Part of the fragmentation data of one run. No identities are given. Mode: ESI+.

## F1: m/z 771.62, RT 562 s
m/z	771.62	669.37	668.86	559.00	557.98	532.52	243.87	228.91	214.91	183.02	155.09	127.28	86.62	70.73
RelativeIntensity	999	374	614	210	742	417	220	622	451	388	382	295	227	867

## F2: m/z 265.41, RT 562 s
m/z	138.19	127.28	125.27	120.32	86.62	71.72	70.73
RelativeIntensity	32	261	20	78	115	30	999

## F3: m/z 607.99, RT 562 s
m/z	376.47	326.15	278.92	210.93	183.02	166.01	138.18	136.21	136.18	116.34	110.39	95.50	86.62	70.73
RelativeIntensity	165	204	519	505	247	561	255	261	174	175	981	173	515	999

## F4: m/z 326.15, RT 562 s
m/z	278.89	255.36	243.87	228.91	210.85	146.12	135.71	116.34	110.39	107.40	86.62	72.72	71.72	70.73
RelativeIntensity	210	176	176	293	165	176	184	248	225	154	485	334	229	999

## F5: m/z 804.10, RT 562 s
m/z	469.52	468.51	440.15	354.27	230.87	229.86	228.91	196.95	115.37	102.44	86.62	84.58	72.73	70.73
RelativeIntensity	136	382	152	135	183	871	75	230	73	356	971	155	186	999

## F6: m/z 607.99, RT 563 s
m/z	326.15	278.92	276.94	210.93	183.02	166.01	164.04	136.21	116.34	110.39	95.50	86.62	72.73	70.73
RelativeIntensity	169	285	190	361	382	337	165	344	195	999	181	363	157	979

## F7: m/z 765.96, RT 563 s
m/z	765.96	591.61	344.22	244.87	226.86	225.87	216.90	214.91	120.32	101.46	86.62	84.58	72.73	70.73
RelativeIntensity	57	133	218	89	61	46	55	74	56	41	93	56	66	999

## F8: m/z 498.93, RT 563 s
m/z	232.88	184.92	136.20	133.21	120.32	116.34	101.46	91.53	86.62	84.58	74.65	71.72	70.73	70.69
RelativeIntensity	49	94	257	60	158	639	75	68	144	141	50	52	999	86

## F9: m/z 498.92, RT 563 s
m/z	278.91	260.87	232.88	184.92	136.20	133.21	120.32	117.34	116.34	101.46	86.62	84.58	70.73	70.69
RelativeIntensity	33	42	64	36	237	34	51	59	999	60	101	83	526	59

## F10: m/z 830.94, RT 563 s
m/z	611.01	584.54	552.86	439.09	438.08	385.59	271.92	215.91	214.91	169.07	155.09	127.28	84.58	70.73
RelativeIntensity	71	138	145	61	244	87	160	64	446	175	73	131	92	999

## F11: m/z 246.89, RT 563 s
m/z	246.88	218.91	175.04	174.04	148.12	121.32	120.32	117.33	113.33	104.43	103.43	91.53	85.57	72.73
RelativeIntensity	121	162	201	529	117	128	999	136	205	110	426	158	328	578

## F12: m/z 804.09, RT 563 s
m/z	569.19	469.52	468.51	440.15	354.27	329.14	230.87	229.86	196.95	102.44	86.62	84.58	72.72	70.73
RelativeIntensity	95	78	351	160	132	53	64	999	175	167	796	159	145	686

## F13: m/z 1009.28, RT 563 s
m/z	623.24	622.23	376.46	260.87	232.88	184.92	136.20	133.21	120.32	116.34	101.46	86.62	84.58	70.73
RelativeIntensity	381	475	619	442	298	456	364	306	397	261	324	243	316	999

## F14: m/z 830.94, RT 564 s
m/z	611.02	584.54	552.86	439.09	438.08	409.78	385.59	271.92	214.91	169.07	155.09	127.28	86.62	70.73
RelativeIntensity	140	100	180	89	317	113	109	243	699	282	78	75	127	999

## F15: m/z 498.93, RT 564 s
m/z	359.26	358.27	232.88	229.83	184.92	136.20	133.21	120.32	116.34	101.46	86.62	84.58	70.73	70.69
RelativeIntensity	50	56	86	72	89	367	63	173	999	107	151	192	969	92

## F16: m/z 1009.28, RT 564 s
m/z	623.24	622.23	507.02	376.46	260.87	229.83	184.92	136.20	133.21	120.32	101.46	84.58	70.73	70.69
RelativeIntensity	289	525	205	630	471	225	461	262	210	358	503	351	999	199

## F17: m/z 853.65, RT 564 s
m/z	853.65	546.74	507.09	506.08	407.78	361.37	308.02	304.04	248.83	234.81	210.89	194.90	190.96	70.73
RelativeIntensity	999	31	43	103	118	41	39	56	35	33	58	49	38	135

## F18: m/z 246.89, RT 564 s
m/z	246.89	218.92	201.93	174.04	156.09	121.32	120.32	113.33	103.43	100.48	91.53	85.57	72.73	55.84
RelativeIntensity	70	117	51	453	57	83	999	81	203	94	92	76	203	52

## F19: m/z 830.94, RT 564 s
m/z	611.02	584.54	552.86	438.08	385.59	338.14	271.92	215.91	214.91	169.07	155.09	127.28	86.62	70.73
RelativeIntensity	196	128	191	325	115	86	320	104	999	369	119	117	123	854

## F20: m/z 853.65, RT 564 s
m/z	853.65	507.09	506.07	505.07	407.78	361.37	350.28	308.02	304.04	210.89	194.90	190.96	86.62	70.73
RelativeIntensity	999	28	71	31	126	52	35	37	104	35	29	41	36	148

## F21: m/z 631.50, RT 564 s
m/z	631.50	532.52	384.57	383.56	285.97	244.87	229.91	228.91	216.90	155.09	127.28	120.32	72.72	70.73
RelativeIntensity	245	48	95	413	60	85	30	325	78	111	173	96	49	999

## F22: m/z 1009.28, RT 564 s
m/z	623.24	622.24	507.01	376.45	260.87	229.83	184.92	136.20	120.32	116.34	101.46	84.58	70.73	70.69
RelativeIntensity	350	371	302	749	486	338	436	311	443	283	518	375	999	339

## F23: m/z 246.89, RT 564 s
m/z	246.89	175.04	174.04	156.09	121.32	120.32	117.34	113.33	103.43	93.53	91.53	85.57	72.73	55.84
RelativeIntensity	119	97	338	67	145	999	56	57	255	62	80	256	299	210

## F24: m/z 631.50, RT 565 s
m/z	631.50	532.52	384.57	383.56	285.97	244.87	228.91	216.90	155.09	127.28	120.32	86.62	71.72	70.73
RelativeIntensity	236	91	123	479	80	90	345	71	126	234	89	42	60	999

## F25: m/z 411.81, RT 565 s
m/z	214.91	212.87	196.95	194.90	169.07	167.03	155.09	116.34	102.44	86.62	84.58	72.73	70.73	56.83
RelativeIntensity	107	44	94	40	222	65	65	47	63	53	313	71	999	37

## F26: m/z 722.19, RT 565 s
m/z	684.21	626.32	625.80	498.96	285.97	216.85	211.88	206.91	184.96	183.02	167.03	120.32	86.62	70.73
RelativeIntensity	147	168	163	207	237	160	156	215	156	217	182	140	250	999

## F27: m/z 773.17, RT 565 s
m/z	669.37	668.86	559.01	557.98	228.91	214.91	183.02	147.13	130.22	120.32	86.62	84.58	72.73	70.73
RelativeIntensity	90	89	132	535	83	156	131	77	101	81	338	88	75	999

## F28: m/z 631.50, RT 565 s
m/z	631.50	532.52	384.57	383.56	285.97	244.87	228.91	216.90	155.09	127.28	120.32	86.62	71.72	70.73
RelativeIntensity	278	51	83	404	110	93	368	75	105	141	62	45	36	999

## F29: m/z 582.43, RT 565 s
m/z	574.26	573.74	229.91	228.91	206.91	184.96	169.03	167.02	141.20	120.32	86.62	84.58	72.73	70.73
RelativeIntensity	49	49	53	418	65	49	44	77	57	188	98	58	56	999

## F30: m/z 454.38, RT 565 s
m/z	341.25	340.24	238.92	222.90	214.91	210.96	194.98	155.12	155.09	154.17	112.42	98.51	71.74	70.73
RelativeIntensity	139	538	544	116	873	331	158	95	97	848	114	217	206	999

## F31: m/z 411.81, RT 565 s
m/z	214.91	196.95	194.90	169.07	167.03	155.09	129.24	127.28	102.44	86.62	84.58	72.73	71.72	70.73
RelativeIntensity	103	85	64	270	64	63	39	86	70	128	235	51	82	999

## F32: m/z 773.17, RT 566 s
m/z	668.86	559.01	557.98	409.81	214.91	183.02	173.04	130.22	120.32	101.46	98.48	86.62	84.58	70.73
RelativeIntensity	91	138	457	76	139	67	75	65	84	93	114	211	81	999

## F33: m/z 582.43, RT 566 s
m/z	574.77	574.25	573.74	229.91	228.91	214.91	211.88	206.91	169.03	167.02	141.20	120.32	86.62	70.73
RelativeIntensity	47	48	141	53	831	43	94	53	54	81	82	96	90	999

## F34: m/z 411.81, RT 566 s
m/z	214.91	196.95	194.90	170.06	169.07	167.02	127.28	116.34	110.39	86.62	84.58	72.73	71.72	70.73
RelativeIntensity	63	108	94	38	132	40	49	57	55	71	334	44	74	999

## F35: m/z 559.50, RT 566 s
m/z	332.12	226.86	216.90	198.96	198.92	194.94	171.07	120.32	116.34	106.40	86.62	84.58	72.72	70.73
RelativeIntensity	163	133	203	140	166	98	220	215	108	114	216	228	335	999

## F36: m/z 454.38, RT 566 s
m/z	454.38	340.24	238.92	222.90	215.92	214.91	210.96	194.98	155.17	154.17	98.51	86.62	70.73	69.74
RelativeIntensity	126	396	477	125	145	968	453	191	226	380	285	212	999	146

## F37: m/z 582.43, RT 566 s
m/z	574.26	573.75	229.91	228.91	211.88	206.90	169.03	167.03	157.09	141.20	120.32	86.62	71.72	70.73
RelativeIntensity	72	93	98	908	82	62	90	80	41	69	128	112	39	999

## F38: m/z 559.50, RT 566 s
m/z	332.11	226.86	216.85	198.96	198.92	171.07	120.32	116.34	106.40	98.48	86.62	84.58	72.73	70.73
RelativeIntensity	98	194	93	133	111	196	167	98	171	98	121	119	439	999

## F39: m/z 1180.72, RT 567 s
m/z	1180.72	724.75	237.86	228.91	206.90	184.95	169.03	167.02	157.09	141.19	120.32	112.42	86.62	70.73
RelativeIntensity	535	197	134	312	151	418	335	347	232	259	353	164	129	999

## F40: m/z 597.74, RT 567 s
m/z	337.22	317.04	244.87	234.89	219.85	216.90	211.88	183.97	155.09	136.20	127.28	86.62	72.73	70.73
RelativeIntensity	104	380	116	101	100	233	187	65	167	287	162	207	134	999

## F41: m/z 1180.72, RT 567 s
m/z	1180.72	724.75	237.86	228.91	211.88	206.90	184.96	169.03	167.02	157.09	141.19	120.32	86.62	70.73
RelativeIntensity	586	321	183	277	112	207	221	259	326	193	180	250	120	999

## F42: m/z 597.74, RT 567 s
m/z	365.40	317.04	299.95	234.89	228.91	219.86	216.90	211.88	155.09	136.20	127.28	86.62	72.73	70.73
RelativeIntensity	85	278	86	160	75	75	120	176	278	264	150	234	149	999

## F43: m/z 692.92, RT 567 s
m/z	684.19	538.08	537.57	441.16	229.91	228.91	216.85	211.88	206.91	167.02	157.09	120.32	86.62	70.73
RelativeIntensity	83	73	111	121	148	999	179	75	128	86	115	127	188	756

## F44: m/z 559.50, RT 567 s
m/z	332.12	226.86	216.90	198.96	198.92	171.07	126.25	120.32	116.34	106.40	98.48	86.62	72.73	70.73
RelativeIntensity	98	143	97	95	117	202	121	184	115	187	97	188	346	999

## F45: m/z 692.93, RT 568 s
m/z	684.71	684.20	537.57	441.16	287.91	229.91	228.91	216.85	211.88	188.93	184.95	167.02	120.32	70.73
RelativeIntensity	102	148	104	127	102	126	999	260	125	100	90	143	117	764

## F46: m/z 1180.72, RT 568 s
m/z	1180.72	724.76	314.03	228.91	211.88	206.90	184.95	169.03	167.02	157.09	141.20	120.32	86.62	70.73
RelativeIntensity	558	253	144	273	128	223	326	317	306	221	243	366	97	999

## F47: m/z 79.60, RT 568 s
m/z	79.60	64.71	63.75	63.71	62.75	61.75	49.81	47.85	46.85
RelativeIntensity	298	999	48	135	40	41	27	116	51

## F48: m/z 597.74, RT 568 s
m/z	317.04	299.95	234.89	228.91	216.90	211.88	167.02	155.09	136.20	120.32	86.62	72.73	71.72	70.73
RelativeIntensity	327	127	79	81	93	58	68	199	254	82	123	117	73	999

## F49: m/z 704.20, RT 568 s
m/z	704.20	637.56	557.93	557.43	463.42	287.92	229.90	228.91	216.85	211.88	167.02	116.34	74.69	70.73
RelativeIntensity	476	159	146	495	170	187	145	717	277	170	159	184	195	999

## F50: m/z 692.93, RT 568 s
m/z	692.93	684.71	684.20	441.16	287.91	229.91	228.91	216.85	211.88	184.96	167.02	157.09	120.32	70.73
RelativeIntensity	93	126	127	116	102	92	999	142	137	96	136	76	72	484

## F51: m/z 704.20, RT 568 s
m/z	704.20	695.47	593.64	557.94	557.43	463.42	287.91	229.91	228.91	216.85	188.93	157.09	86.62	70.73
RelativeIntensity	478	132	154	244	400	154	124	162	571	403	189	154	220	999

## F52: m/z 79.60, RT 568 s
m/z	79.60	79.57	77.64	64.71	63.71	62.75	61.75	47.85	46.85
RelativeIntensity	304	23	24	999	54	77	83	138	20

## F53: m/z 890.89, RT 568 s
m/z	391.56	376.46	260.87	243.83	198.89	136.20	133.21	129.24	120.32	116.34	88.54	86.62	84.58	70.73
RelativeIntensity	313	388	280	228	156	225	906	291	270	415	126	260	158	999

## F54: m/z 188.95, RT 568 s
m/z	188.95	171.02	169.01	156.07	155.07	144.15	120.33	118.32	116.32	98.39	91.53	89.53	65.75	63.73
RelativeIntensity	999	347	245	124	138	166	124	243	152	121	215	161	215	144

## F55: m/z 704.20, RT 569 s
m/z	704.20	695.99	695.47	594.15	593.64	557.94	557.43	287.91	229.91	228.91	216.85	188.93	171.00	70.73
RelativeIntensity	999	105	117	160	151	176	367	145	141	969	305	121	133	589

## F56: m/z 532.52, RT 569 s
m/z	301.99	283.92	273.92	229.91	228.91	156.09	155.09	127.28	120.32	116.34	86.62	72.73	71.72	70.73
RelativeIntensity	65	33	34	78	817	30	334	237	105	39	55	40	66	999

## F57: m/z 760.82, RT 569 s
m/z	659.14	658.11	340.18	316.08	242.85	229.86	225.87	214.91	210.93	183.02	173.04	115.37	86.62	70.73
RelativeIntensity	234	268	260	99	95	102	257	999	129	122	145	134	280	977

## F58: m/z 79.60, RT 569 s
m/z	79.60	64.71	63.71	62.75	61.75	49.81	48.81	47.85
RelativeIntensity	374	999	50	41	114	69	23	31

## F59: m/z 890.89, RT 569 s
m/z	506.04	391.56	376.46	260.87	243.84	230.86	198.89	136.20	133.21	129.24	120.32	86.62	84.58	70.73
RelativeIntensity	131	222	369	391	202	114	113	341	999	121	210	163	130	754

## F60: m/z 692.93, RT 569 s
m/z	684.20	441.16	287.91	229.91	228.91	216.85	211.88	206.90	188.94	184.96	171.00	167.02	120.32	70.73
RelativeIntensity	106	95	118	105	999	205	117	83	93	105	92	120	90	573

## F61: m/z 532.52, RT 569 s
m/z	301.99	243.87	230.91	229.91	228.91	156.09	155.09	129.28	127.28	120.32	110.39	86.62	72.73	70.73
RelativeIntensity	75	28	24	77	901	29	313	36	300	113	24	120	27	999

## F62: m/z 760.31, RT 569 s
m/z	658.11	640.68	454.32	340.18	228.90	225.87	215.91	214.91	210.93	173.04	115.37	101.46	86.62	70.73
RelativeIntensity	399	109	109	201	109	403	144	999	103	193	120	130	271	878

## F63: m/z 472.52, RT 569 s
m/z	246.87	228.91	216.90	214.91	208.91	188.93	171.00	120.32	116.34	86.62	84.58	74.69	72.73	70.73
RelativeIntensity	72	554	176	188	73	69	71	119	65	79	139	236	65	999

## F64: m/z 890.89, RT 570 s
m/z	506.04	391.56	376.46	260.87	243.83	167.02	136.20	133.21	129.24	120.32	116.34	86.62	84.58	70.73
RelativeIntensity	159	153	375	263	306	127	238	613	133	378	206	131	180	999

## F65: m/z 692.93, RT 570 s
m/z	684.71	684.20	441.16	287.92	229.91	228.91	216.85	211.88	206.90	188.93	184.96	167.02	120.32	70.73
RelativeIntensity	67	93	60	84	84	999	117	108	55	70	55	62	65	273

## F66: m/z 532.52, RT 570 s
m/z	376.49	301.99	273.92	229.91	228.91	156.09	155.09	147.13	127.28	120.32	86.62	72.73	71.72	70.73
RelativeIntensity	24	75	27	100	999	27	395	23	369	120	93	26	27	828

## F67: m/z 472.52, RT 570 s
m/z	228.91	216.90	216.85	214.91	183.02	171.00	120.32	116.34	110.39	86.62	84.58	74.69	70.73	68.73
RelativeIntensity	534	149	95	113	101	77	350	112	105	153	170	513	999	98

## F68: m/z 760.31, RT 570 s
m/z	760.28	658.11	340.18	243.87	228.91	225.87	215.91	214.91	183.02	173.04	116.34	86.62	74.69	70.73
RelativeIntensity	225	401	126	123	157	281	140	999	135	143	146	201	147	993

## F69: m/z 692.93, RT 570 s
m/z	692.92	684.71	684.20	441.16	287.91	229.91	228.91	216.85	211.88	188.93	184.95	167.02	86.62	70.73
RelativeIntensity	49	66	104	62	80	112	999	130	102	56	53	73	50	320

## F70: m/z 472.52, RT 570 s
m/z	244.87	228.91	216.90	188.94	129.24	120.32	116.34	86.62	84.58	74.69	72.72	70.73	60.79	56.83
RelativeIntensity	63	524	67	48	39	135	97	77	71	219	45	999	39	44

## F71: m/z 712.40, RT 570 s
m/z	712.40	602.29	300.96	264.89	228.91	216.85	188.94	181.01	122.30	118.34	116.34	110.39	86.62	70.73
RelativeIntensity	999	64	57	50	216	58	61	74	55	56	107	66	161	320

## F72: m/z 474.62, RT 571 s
m/z	376.49	244.87	229.91	228.91	216.90	171.00	120.32	110.39	98.48	86.62	84.58	74.69	71.72	70.73
RelativeIntensity	43	49	45	539	148	33	193	61	34	46	46	97	79	999

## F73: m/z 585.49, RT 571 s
m/z	469.50	326.15	230.85	228.91	202.91	130.22	120.32	116.34	110.39	86.62	84.58	74.69	71.72	70.73
RelativeIntensity	155	99	218	89	389	104	136	999	410	362	187	180	90	803

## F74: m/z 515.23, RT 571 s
m/z	456.36	245.86	244.86	226.86	216.90	198.96	171.07	120.32	101.46	98.48	86.62	84.58	72.73	70.73
RelativeIntensity	75	96	999	62	76	212	481	181	110	62	111	153	391	859

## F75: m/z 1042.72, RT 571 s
m/z	1042.72	838.16	837.12	789.70	586.53	244.87	216.90	194.94	167.06	126.25	120.32	98.48	72.73	70.73
RelativeIntensity	213	310	583	312	175	162	373	152	139	197	537	166	154	999

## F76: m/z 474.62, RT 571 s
m/z	376.49	244.87	230.91	229.91	228.91	216.90	132.25	120.32	116.34	110.39	86.62	74.69	70.73	60.79
RelativeIntensity	64	57	36	47	441	170	30	155	61	51	116	137	999	31

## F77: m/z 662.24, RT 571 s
m/z	460.41	361.35	360.34	262.89	244.87	198.96	194.94	171.07	126.25	110.39	102.44	98.48	72.73	70.73
RelativeIntensity	68	164	756	220	72	159	78	80	65	87	62	70	390	999

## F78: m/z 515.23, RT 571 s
m/z	456.36	245.86	244.85	226.86	216.90	198.96	171.07	126.25	120.32	101.46	86.62	84.58	72.73	70.73
RelativeIntensity	50	114	999	70	80	275	455	61	136	51	110	101	308	698

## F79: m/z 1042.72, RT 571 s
m/z	1042.72	838.16	837.12	790.73	789.70	586.53	244.87	216.90	194.94	126.25	120.32	98.48	72.73	70.73
RelativeIntensity	280	454	878	140	378	229	239	540	243	305	711	226	161	999

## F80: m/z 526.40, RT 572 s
m/z	426.96	426.45	425.95	377.46	376.96	198.96	181.92	171.07	120.32	116.34	86.62	73.72	72.73	70.73
RelativeIntensity	154	456	904	94	167	112	103	367	67	193	80	63	599	999

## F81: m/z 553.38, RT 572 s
m/z	365.40	234.89	229.86	216.90	183.02	155.09	136.20	133.21	127.28	120.32	116.34	86.62	72.73	70.73
RelativeIntensity	108	160	762	81	91	113	345	92	85	55	67	78	86	999

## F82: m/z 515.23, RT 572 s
m/z	245.86	244.85	226.86	216.90	198.96	171.07	126.25	120.32	101.46	98.48	86.62	84.58	72.73	70.73
RelativeIntensity	115	999	51	53	212	363	42	126	46	37	52	80	217	466

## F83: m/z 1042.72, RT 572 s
m/z	1042.72	838.16	837.13	790.73	789.70	586.53	244.87	216.90	194.94	167.06	126.25	120.32	98.48	70.73
RelativeIntensity	246	415	897	187	344	209	426	873	354	239	460	979	222	999

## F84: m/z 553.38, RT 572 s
m/z	365.40	337.23	262.89	234.89	230.87	229.86	216.90	212.87	183.02	155.09	136.20	127.28	72.73	70.73
RelativeIntensity	69	85	63	112	112	780	89	67	64	135	282	72	127	999

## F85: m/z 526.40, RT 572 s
m/z	426.96	426.45	425.95	377.46	376.96	244.86	216.90	198.96	171.07	120.32	116.34	98.48	72.73	70.73
RelativeIntensity	149	531	999	90	201	82	65	158	413	75	87	88	589	985

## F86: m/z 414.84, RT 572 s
m/z	228.91	220.79	146.12	136.20	130.23	120.32	116.34	86.62	86.53	84.62	84.58	72.73	71.72	70.73
RelativeIntensity	112	104	114	144	93	136	170	540	112	112	122	532	262	999

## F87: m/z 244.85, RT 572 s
m/z	244.87	244.85	198.88	165.06	153.11	141.39	121.34	121.30	121.23	120.32	98.48	96.48	70.73	70.66
RelativeIntensity	62	454	90	52	76	45	97	146	90	333	107	132	999	42

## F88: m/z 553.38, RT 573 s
m/z	365.40	337.22	262.89	244.87	234.89	230.87	229.86	216.90	212.87	155.09	136.20	127.28	72.73	70.73
RelativeIntensity	103	100	65	56	170	77	999	80	70	158	435	93	126	962

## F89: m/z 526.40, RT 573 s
m/z	426.96	426.45	425.95	377.46	376.96	244.86	216.90	198.96	171.07	116.34	72.73	71.72	70.73	55.84
RelativeIntensity	124	513	908	61	139	82	79	147	350	82	493	72	999	50

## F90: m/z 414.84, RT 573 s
m/z	285.43	216.91	200.88	194.94	144.18	120.32	116.34	106.40	98.48	86.62	84.58	72.73	70.73	56.83
RelativeIntensity	79	92	79	75	113	275	179	118	115	134	82	69	999	125

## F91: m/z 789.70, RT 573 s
m/z	789.70	586.54	244.87	228.91	216.90	212.90	167.06	134.21	120.32	98.48	86.62	84.58	72.73	70.73
RelativeIntensity	100	144	89	177	252	89	105	91	260	87	263	152	140	999

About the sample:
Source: Pseudomonas aeruginosa
Acquired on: timsTOF Pro
Run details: strain: isolate MHH16050; method: reversed-phase C18 LC-MS, ESI positive, timsTOF Pro; extract: methanol; material: bacterial cell pellet; time: grown to OD600 about 2; medium: LB medium
Title: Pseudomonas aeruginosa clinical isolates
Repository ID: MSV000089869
